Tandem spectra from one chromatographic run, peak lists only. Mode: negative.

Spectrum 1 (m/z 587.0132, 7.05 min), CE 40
(92.995 172)
(110.975 187)
(218.080 999)
(218.108 999)
(326.982 209)
(329.339 207)
(402.982 498)
(422.987 337)
(463.006 189)
(507.008 283)
(527.000 219)
(547.008 212)
(567.013 206)
(587.018 472)

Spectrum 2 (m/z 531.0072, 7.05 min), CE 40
(77.022 250)
(290.988 400)
(295.265 539)
(302.991 330)
(314.986 240)
(326.988 553)
(346.994 324)
(362.994 319)
(450.988 578)
(463.287 404)
(471.008 259)
(490.977 456)
(510.999 655)
(531.008 999)

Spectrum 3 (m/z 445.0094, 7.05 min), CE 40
(104.953 629)
(218.763 339)
(240.931 284)
(240.988 264)
(276.989 292)
(288.989 275)
(290.986 401)
(338.988 263)
(344.994 239)
(364.982 830)
(376.986 317)
(384.988 509)
(404.983 999)
(424.993 517)

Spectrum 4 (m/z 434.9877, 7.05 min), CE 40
(78.958 104)
(110.984 80)
(127.112 30)
(167.011 91)
(267.197 999)
(267.232 85)
(434.986 36)

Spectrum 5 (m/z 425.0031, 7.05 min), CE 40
(68.995 257)
(78.958 719)
(152.995 760)
(218.791 272)
(218.826 563)
(227.201 238)
(290.986 306)
(318.981 269)
(324.990 484)
(344.995 363)
(356.981 280)
(364.988 999)
(384.991 728)
(404.989 899)

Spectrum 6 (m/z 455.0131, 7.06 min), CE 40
(112.984 213)
(218.199 247)
(218.225 999)
(287.223 295)
(290.986 358)
(310.993 210)
(326.986 228)
(328.983 225)
(346.995 298)
(354.980 222)
(374.990 301)
(394.987 225)
(414.982 546)
(434.984 494)

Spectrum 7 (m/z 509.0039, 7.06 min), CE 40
(78.958 346)
(152.995 299)
(155.107 177)
(171.102 101)
(174.955 222)
(221.123 195)
(221.150 111)
(251.201 131)
(269.212 999)
(270.216 197)
(304.914 263)
(388.987 101)
(469.005 133)
(489.000 159)

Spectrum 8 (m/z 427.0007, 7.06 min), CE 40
(86.985 365)
(112.984 999)
(154.972 358)
(218.805 711)
(222.961 361)
(290.950 387)
(290.988 668)
(326.988 484)
(338.988 433)
(340.985 842)
(346.992 701)
(366.987 805)
(386.997 658)
(406.985 809)

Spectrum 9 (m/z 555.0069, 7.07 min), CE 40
(86.985 466)
(152.996 518)
(237.081 509)
(267.232 567)
(294.887 441)
(304.986 472)
(307.002 461)
(390.979 999)
(430.994 568)
(450.995 492)
(454.981 608)
(494.997 550)
(535.007 576)
(555.000 744)

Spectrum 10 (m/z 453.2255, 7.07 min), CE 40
(78.958 37)
(112.984 999)
(180.972 158)
(219.750 37)
(219.777 39)
(248.960 344)
(267.196 92)
(316.949 36)
(364.984 34)
(392.985 30)
(412.992 38)
(432.998 34)

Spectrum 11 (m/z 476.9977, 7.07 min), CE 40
(108.128 143)
(218.062 999)
(218.089 513)
(264.989 154)
(268.983 226)
(288.991 166)
(302.988 172)
(350.988 175)
(376.986 415)
(396.992 264)
(416.988 418)
(436.996 461)
(456.998 441)
(476.993 813)

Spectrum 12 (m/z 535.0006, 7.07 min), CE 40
(78.958 157)
(140.010 67)
(218.866 407)
(251.202 90)
(269.212 999)
(270.216 174)
(302.988 74)
(390.979 69)
(466.257 553)
(467.264 168)
(474.997 65)
(495.003 68)
(514.996 80)
(535.001 202)

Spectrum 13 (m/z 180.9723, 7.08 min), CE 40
(68.994 30)
(112.984 999)

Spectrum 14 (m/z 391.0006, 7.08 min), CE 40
(221.154 433)
(221.235 490)
(252.940 144)
(264.991 382)
(266.987 537)
(286.993 175)
(302.985 840)
(304.984 193)
(306.998 171)
(322.993 272)
(323.104 223)
(330.978 657)
(350.985 999)
(370.989 777)

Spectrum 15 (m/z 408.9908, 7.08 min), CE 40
(78.958 100)
(152.995 119)
(204.904 105)
(241.180 96)
(252.987 100)
(290.986 148)
(300.989 148)
(302.984 172)
(328.984 97)
(340.983 168)
(348.991 173)
(368.977 393)
(388.980 463)
(408.987 999)

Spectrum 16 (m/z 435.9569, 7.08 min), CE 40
(78.958 139)
(110.984 113)
(167.010 107)
(185.021 52)
(251.201 37)
(267.197 999)
(267.232 163)
(268.200 211)
(269.212 333)
(311.975 57)
(435.952 44)

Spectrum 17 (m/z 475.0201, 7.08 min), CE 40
(80.934 202)
(159.845 229)
(175.020 237)
(326.988 505)
(338.986 250)
(350.392 235)
(364.988 343)
(374.987 522)
(386.880 214)
(394.990 394)
(414.979 999)
(434.990 814)
(454.998 723)
(466.971 256)

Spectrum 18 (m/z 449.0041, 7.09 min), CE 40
(240.991 288)
(264.989 275)
(281.001 246)
(281.213 764)
(281.243 396)
(302.988 492)
(314.988 263)
(340.983 590)
(359.982 264)
(368.983 359)
(381.415 199)
(388.989 674)
(408.992 673)
(428.987 999)

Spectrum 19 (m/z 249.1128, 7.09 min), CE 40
(112.984 999)
(180.972 30)
(249.113 194)

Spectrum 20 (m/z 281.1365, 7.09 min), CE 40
(59.013 680)
(96.959 208)
(108.989 50)
(116.995 51)
(153.127 70)
(166.992 49)
(204.989 48)
(212.996 64)
(213.149 999)
(221.003 78)
(232.983 86)
(240.988 558)
(252.989 57)
(260.998 266)

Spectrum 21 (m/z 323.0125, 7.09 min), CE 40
(96.959 143)
(146.961 188)
(178.993 244)
(198.999 276)
(214.992 207)
(216.989 348)
(219.006 215)
(219.223 999)
(234.999 160)
(254.986 217)
(262.993 248)
(272.995 140)
(282.981 433)
(302.989 916)

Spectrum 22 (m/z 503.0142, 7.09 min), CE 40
(78.958 83)
(219.097 141)
(219.123 453)
(267.197 999)
(267.231 179)
(302.987 81)
(378.981 91)
(382.997 112)
(402.984 97)
(421.189 79)
(422.993 103)
(435.213 602)
(463.003 153)
(482.999 195)

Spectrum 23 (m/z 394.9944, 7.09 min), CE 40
(78.958 202)
(102.948 663)
(146.937 836)
(190.928 567)
(219.121 367)
(224.862 183)
(227.201 999)
(306.980 213)
(314.983 756)
(326.984 276)
(328.983 270)
(334.991 416)
(354.987 492)
(374.986 673)

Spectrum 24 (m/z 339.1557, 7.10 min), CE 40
(78.958 66)
(96.959 999)
(110.984 68)
(167.010 69)
(171.138 903)
(218.867 45)
(220.181 132)
(220.208 58)
(250.992 60)
(259.000 55)
(278.986 140)
(290.984 171)
(298.991 178)
(318.983 157)

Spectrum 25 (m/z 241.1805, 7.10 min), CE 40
(104.953 437)
(110.975 153)
(152.995 38)
(154.992 253)
(180.990 40)
(192.989 79)
(197.153 51)
(198.067 54)
(200.998 49)
(218.194 236)
(218.222 121)
(220.982 216)
(221.005 61)
(241.181 999)

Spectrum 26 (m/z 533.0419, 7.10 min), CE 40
(78.958 552)
(146.922 590)
(192.928 441)
(218.059 999)
(218.100 539)
(224.866 517)
(269.213 637)
(288.988 533)
(340.983 478)
(432.991 462)
(452.988 890)
(466.254 492)
(493.001 658)
(513.002 595)

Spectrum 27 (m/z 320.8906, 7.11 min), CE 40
(68.995 78)
(78.958 123)
(116.927 999)
(173.061 77)
(184.917 80)
(201.056 160)
(206.897 93)
(216.990 120)
(240.989 137)
(252.990 180)
(254.986 234)
(260.995 155)
(281.004 189)
(300.986 306)

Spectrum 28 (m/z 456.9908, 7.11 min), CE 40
(168.934 223)
(275.245 232)
(302.988 266)
(326.985 371)
(336.991 337)
(350.986 245)
(376.989 858)
(386.986 249)
(396.991 873)
(416.984 999)
(436.995 919)

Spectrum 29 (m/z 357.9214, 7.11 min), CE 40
(96.932 400)
(102.001 369)
(221.947 999)
(240.136 396)
(290.986 739)
(318.275 459)
(318.981 549)
(338.988 691)

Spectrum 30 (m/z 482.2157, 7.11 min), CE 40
(57.951 56)
(68.995 54)
(78.958 999)
(129.920 52)
(224.850 80)
(224.872 76)
(257.145 55)
(292.997 63)
(334.301 60)
(370.207 57)
(422.987 57)
(482.211 436)

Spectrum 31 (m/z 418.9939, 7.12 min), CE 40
(214.993 169)
(218.052 993)
(218.079 375)
(235.002 137)
(266.986 211)
(288.989 173)
(290.986 223)
(309.986 132)
(338.988 519)
(350.983 142)
(358.991 320)
(378.981 870)
(398.986 710)
(418.993 999)

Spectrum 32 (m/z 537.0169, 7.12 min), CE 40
(78.958 284)
(112.984 446)
(152.996 171)
(218.894 999)
(218.920 257)
(264.991 153)
(352.984 438)
(388.989 205)
(392.995 236)
(436.988 270)
(476.986 183)
(497.004 273)
(517.002 293)
(537.009 471)

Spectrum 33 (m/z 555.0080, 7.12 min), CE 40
(217.783 575)
(217.810 999)
(225.921 148)
(322.997 124)
(388.984 158)
(390.980 298)
(410.989 167)
(430.995 142)
(454.986 136)
(495.000 184)
(514.993 229)
(535.007 176)
(555.013 512)

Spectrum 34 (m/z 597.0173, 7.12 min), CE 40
(62.058 426)
(68.995 431)
(78.958 698)
(308.078 451)
(332.995 482)
(392.981 688)
(557.016 888)
(592.118 581)
(597.013 999)

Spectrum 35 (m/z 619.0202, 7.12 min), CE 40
(58.957 394)
(58.999 405)
(116.994 445)
(159.130 421)
(217.762 509)
(217.831 450)
(224.851 750)
(224.873 578)
(230.771 423)
(414.983 999)
(434.988 627)
(450.990 438)
(454.988 601)
(619.018 921)

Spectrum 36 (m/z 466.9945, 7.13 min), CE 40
(78.958 119)
(140.010 44)
(155.106 33)
(171.101 33)
(196.037 41)
(214.047 39)
(218.023 108)
(251.201 95)
(269.212 999)
(270.215 247)
(446.990 30)
(466.993 69)

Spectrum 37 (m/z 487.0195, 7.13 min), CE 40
(56.937 266)
(248.011 301)
(302.987 854)
(312.157 296)
(322.992 489)
(338.984 336)
(352.992 307)
(370.919 267)
(376.983 268)
(386.986 371)
(406.990 444)
(426.987 999)
(446.992 741)
(466.994 869)

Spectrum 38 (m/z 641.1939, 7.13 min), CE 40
(78.958 207)
(110.984 85)
(112.984 260)
(164.927 108)
(167.010 119)
(208.046 87)
(222.955 95)
(251.202 171)
(269.212 999)
(294.823 102)
(385.932 82)
(437.230 814)
(505.220 260)
(523.030 96)

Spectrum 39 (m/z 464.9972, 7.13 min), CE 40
(78.958 496)
(90.932 182)
(146.923 144)
(219.905 538)
(267.197 753)
(267.233 786)
(269.213 742)
(295.266 230)
(296.268 999)
(364.988 179)
(384.983 187)
(404.986 135)
(424.995 165)
(444.995 149)

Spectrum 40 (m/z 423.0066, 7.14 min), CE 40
(78.958 696)
(96.969 101)
(152.995 999)
(254.221 120)
(255.232 130)
(266.986 123)
(278.986 234)
(298.993 171)
(314.984 161)
(342.980 226)
(352.982 143)
(362.986 213)
(382.988 390)
(402.984 405)

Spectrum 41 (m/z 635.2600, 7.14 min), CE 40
(68.995 52)
(78.958 999)
(96.968 98)
(104.031 42)
(112.145 54)
(112.985 49)
(152.995 738)
(158.977 62)
(171.005 510)
(253.218 58)
(407.220 156)
(486.848 51)
(635.257 331)

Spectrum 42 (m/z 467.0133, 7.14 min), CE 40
(78.958 147)
(140.011 51)
(143.070 45)
(171.102 33)
(196.038 74)
(214.049 31)
(217.999 63)
(218.025 115)
(251.201 89)
(269.212 999)
(269.245 32)
(270.216 275)
(426.986 47)

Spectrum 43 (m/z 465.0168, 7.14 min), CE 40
(78.958 221)
(90.933 255)
(115.920 135)
(192.928 139)
(220.106 480)
(267.197 229)
(267.234 387)
(269.212 999)
(296.269 462)
(364.984 158)
(384.996 125)
(404.987 213)
(424.995 237)
(444.987 150)

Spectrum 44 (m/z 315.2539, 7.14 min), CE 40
(91.021 253)
(110.975 301)
(178.948 130)
(178.963 69)
(178.991 55)
(200.880 76)
(218.869 389)
(226.991 76)
(228.989 115)
(266.985 200)
(274.994 125)
(283.111 137)
(294.976 195)
(315.253 999)

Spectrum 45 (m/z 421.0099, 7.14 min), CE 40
(78.958 634)
(120.960 124)
(148.956 327)
(152.995 464)
(216.943 143)
(218.865 186)
(224.862 105)
(253.217 999)
(284.931 196)
(292.984 100)
(340.981 141)
(352.985 124)
(380.976 144)
(400.990 242)

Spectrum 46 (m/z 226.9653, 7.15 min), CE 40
(86.993 111)
(92.995 49)
(102.987 242)
(114.988 104)
(130.982 990)
(131.984 53)
(141.893 48)
(142.991 200)
(149.001 51)
(158.978 999)
(162.998 174)
(178.992 136)
(188.115 55)
(206.987 120)

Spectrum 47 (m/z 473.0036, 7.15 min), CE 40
(78.958 215)
(87.052 172)
(200.880 616)
(218.756 999)
(232.162 165)
(268.869 222)
(328.982 257)
(364.984 514)
(392.979 413)
(412.991 530)
(432.993 398)
(452.993 781)

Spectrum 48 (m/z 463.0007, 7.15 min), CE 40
(78.958 111)
(110.984 86)
(167.010 103)
(190.929 34)
(218.932 160)
(295.226 43)
(295.264 999)
(314.986 39)
(362.987 34)
(402.989 75)
(422.993 69)
(442.995 86)

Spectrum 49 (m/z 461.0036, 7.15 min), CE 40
(224.858 431)
(302.986 396)
(314.987 577)
(350.988 483)
(352.986 576)
(359.655 383)
(380.974 489)
(400.985 725)
(420.991 734)
(440.986 999)

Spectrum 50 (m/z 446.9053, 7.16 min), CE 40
(118.965 45)
(146.960 479)
(174.955 999)
(219.109 44)
(219.135 149)
(242.943 483)
(282.998 30)
(290.986 33)
(298.991 39)
(310.932 49)
(338.987 48)
(340.983 69)
(406.981 66)
(426.987 75)

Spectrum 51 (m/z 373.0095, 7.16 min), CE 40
(110.975 191)
(146.960 493)
(174.955 884)
(228.988 458)
(248.994 377)
(264.988 344)
(266.987 492)
(279.291 171)
(292.981 209)
(304.913 427)
(304.986 210)
(312.991 337)
(332.995 574)
(352.981 999)

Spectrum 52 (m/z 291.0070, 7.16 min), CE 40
(86.985 154)
(112.984 351)
(166.992 343)
(186.999 589)
(202.993 189)
(204.989 564)
(207.005 351)
(218.935 999)
(222.999 315)
(230.988 261)
(240.990 161)
(250.993 470)
(270.980 355)
(271.005 249)

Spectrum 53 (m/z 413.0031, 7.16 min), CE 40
(216.989 134)
(217.957 359)
(217.984 999)
(240.990 141)
(264.990 136)
(276.988 135)
(278.988 191)
(302.988 161)
(306.980 141)
(312.991 154)
(352.982 557)
(364.986 140)
(372.991 471)
(392.984 581)

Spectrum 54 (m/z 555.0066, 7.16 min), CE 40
(78.958 477)
(96.051 459)
(227.193 424)
(300.991 518)
(322.995 473)
(340.985 750)
(378.380 503)
(390.980 936)
(410.985 999)
(474.988 481)
(515.010 540)
(535.009 592)

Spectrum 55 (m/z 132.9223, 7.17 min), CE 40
(100.932 40)
(115.920 999)
(116.919 69)
(117.917 59)
(132.922 95)

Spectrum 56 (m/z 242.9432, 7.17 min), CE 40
(118.965 181)
(146.960 783)
(174.955 999)
(217.813 34)
(217.840 45)

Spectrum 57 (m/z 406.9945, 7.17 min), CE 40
(78.958 399)
(96.959 346)
(152.994 812)
(218.866 236)
(220.962 623)
(220.988 419)
(290.985 464)
(326.987 607)
(338.985 374)
(339.165 374)
(340.983 317)
(346.992 793)
(366.980 999)
(386.995 586)

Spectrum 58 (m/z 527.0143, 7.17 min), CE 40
(78.958 466)
(152.995 505)
(218.091 891)
(218.133 476)
(224.841 240)
(224.866 373)
(295.264 432)
(426.986 494)
(446.988 303)
(479.503 297)
(506.996 438)
(527.010 999)

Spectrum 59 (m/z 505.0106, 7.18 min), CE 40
(78.958 121)
(110.984 109)
(155.106 81)
(164.926 77)
(167.011 133)
(185.020 42)
(251.201 149)
(269.212 999)
(328.983 41)
(340.982 57)
(376.985 48)
(437.230 965)
(464.999 38)
(484.998 37)

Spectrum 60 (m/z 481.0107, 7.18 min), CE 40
(78.958 166)
(152.996 99)
(217.993 999)
(253.217 206)
(283.229 616)
(284.229 102)
(337.870 86)
(360.990 103)
(364.989 109)
(380.983 93)
(400.987 142)
(420.989 114)
(440.984 164)
(460.994 171)

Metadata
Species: Edwardsiella tarda
Mass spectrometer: Agilent 6470A
Strain: ATCC 15947
Material: Bacterial cells
Medium: M9 minimal medium
Time: 5 h
Treatment: exogenous L-arginine
This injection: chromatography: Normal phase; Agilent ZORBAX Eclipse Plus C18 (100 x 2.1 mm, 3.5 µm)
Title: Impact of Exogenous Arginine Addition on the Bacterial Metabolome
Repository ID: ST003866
